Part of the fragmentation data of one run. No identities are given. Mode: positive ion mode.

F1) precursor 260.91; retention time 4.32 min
241.00 / 100%, 241.92 / 75%, 202.98 / 70%, 242.88 / 64%, 227.93 / 61%, 211.85 / 28%, 215.24 / 28%, 233.81 / 27%, 243.29 / 25%, 231.05 / 17%, 248.09 / 15%, 206.12 / 14%, 201.12 / 13%, 205.06 / 12%, 251.92 / 11%, 245.22 / 10%, 261.14 / 9%, 225.89 / 9%, 213.92 / 8%, 206.95 / 6%, 247.13 / 6%, 251.04 / 6%

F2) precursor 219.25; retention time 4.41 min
201.01 / 100%, 204.98 / 18%, 218.98 / 15%, 208.87 / 11%, 201.94 / 9%, 207.53 / 6%, 200.05 / 3%, 219.60 / 3%, 208.01 / 1%

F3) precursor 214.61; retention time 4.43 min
200.95 / 100%, 200.04 / 64%, 210.94 / 9%, 202.02 / 7%, 203.45 / 6%

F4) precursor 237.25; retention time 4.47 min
209.09 / 100%, 219.12 / 24%, 220.16 / 16%, 218.01 / 12%, 217.04 / 9%, 226.87 / 8%, 237.05 / 7%, 208.03 / 7%, 210.20 / 6%, 201.10 / 5%, 221.03 / 3%, 222.02 / 2%, 217.36 / 2%, 200.08 / 2%, 223.10 / 2%, 224.75 / 1%

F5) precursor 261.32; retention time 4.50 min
242.13 / 100%, 216.76 / 70%, 214.03 / 55%, 246.95 / 52%, 243.10 / 36%, 205.16 / 25%, 244.07 / 25%, 245.17 / 22%, 200.11 / 18%, 228.07 / 17%, 248.95 / 16%, 217.21 / 16%, 241.01 / 15%, 202.95 / 13%, 215.12 / 13%, 232.14 / 12%, 245.95 / 11%, 233.22 / 10%, 225.19 / 8%, 224.04 / 8%, 220.26 / 8%, 247.86 / 8%

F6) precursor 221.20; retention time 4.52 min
203.04 / 100%, 200.95 / 32%, 202.13 / 10%, 204.05 / 10%, 221.07 / 6%, 219.36 / 2%, 205.75 / 1%, 205.02 / 1%

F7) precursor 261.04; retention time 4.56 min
242.02 / 100%, 241.07 / 72%, 243.06 / 36%, 230.17 / 31%, 231.09 / 25%, 258.12 / 19%, 216.03 / 9%, 213.90 / 8%, 240.13 / 8%, 258.99 / 7%, 200.06 / 6%, 244.93 / 5%, 247.03 / 4%, 201.95 / 4%, 249.12 / 3%, 203.04 / 2%, 260.84 / 2%, 204.95 / 2%, 218.15 / 2%, 248.04 / 2%, 201.30 / 1%, 226.85 / 1%

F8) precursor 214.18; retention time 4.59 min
201.03 / 100%, 203.92 / 18%, 201.78 / 12%, 212.38 / 4%

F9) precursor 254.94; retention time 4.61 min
235.16 / 100%, 237.07 / 85%, 221.06 / 31%, 224.83 / 24%, 238.03 / 20%, 236.16 / 17%, 241.52 / 11%, 226.90 / 11%, 206.82 / 11%, 239.16 / 11%, 223.13 / 9%, 220.04 / 8%, 225.22 / 8%, 217.34 / 5%, 219.38 / 5%, 208.12 / 4%, 215.12 / 4%, 229.96 / 4%, 209.12 / 3%, 232.12 / 3%, 255.02 / 3%, 218.77 / 3%

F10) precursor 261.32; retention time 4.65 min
243.05 / 100%, 241.11 / 66%, 242.15 / 45%, 215.23 / 31%, 229.98 / 29%, 240.24 / 28%, 216.04 / 25%, 247.91 / 20%, 219.19 / 20%, 213.04 / 19%, 243.32 / 19%, 248.85 / 16%, 202.97 / 14%, 258.61 / 13%, 214.12 / 11%, 218.22 / 11%, 225.32 / 10%, 250.07 / 9%, 238.55 / 9%, 231.25 / 8%, 205.08 / 8%, 232.96 / 7%

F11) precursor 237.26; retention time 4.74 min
209.07 / 100%, 219.16 / 33%, 217.04 / 21%, 210.06 / 12%, 207.07 / 9%, 208.00 / 8%, 220.93 / 4%, 200.98 / 4%, 223.02 / 4%, 200.15 / 3%, 226.95 / 3%, 218.02 / 2%, 220.13 / 2%, 225.12 / 2%, 211.95 / 2%, 214.93 / 2%

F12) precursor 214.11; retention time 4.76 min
202.90 / 100%, 203.93 / 10%, 203.26 / 10%, 200.05 / 5%, 201.92 / 3%, 200.76 / 1%

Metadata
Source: Glutamicibacter arilaitensis
Mass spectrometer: impact
Setting: large scale culture
Medium: 10% liquid cheese curd medium
Strain: JB182
Treatment: untreated (no desferrioxamine)
Study: fractionated extractions JB182 qTOF Fractions D E F
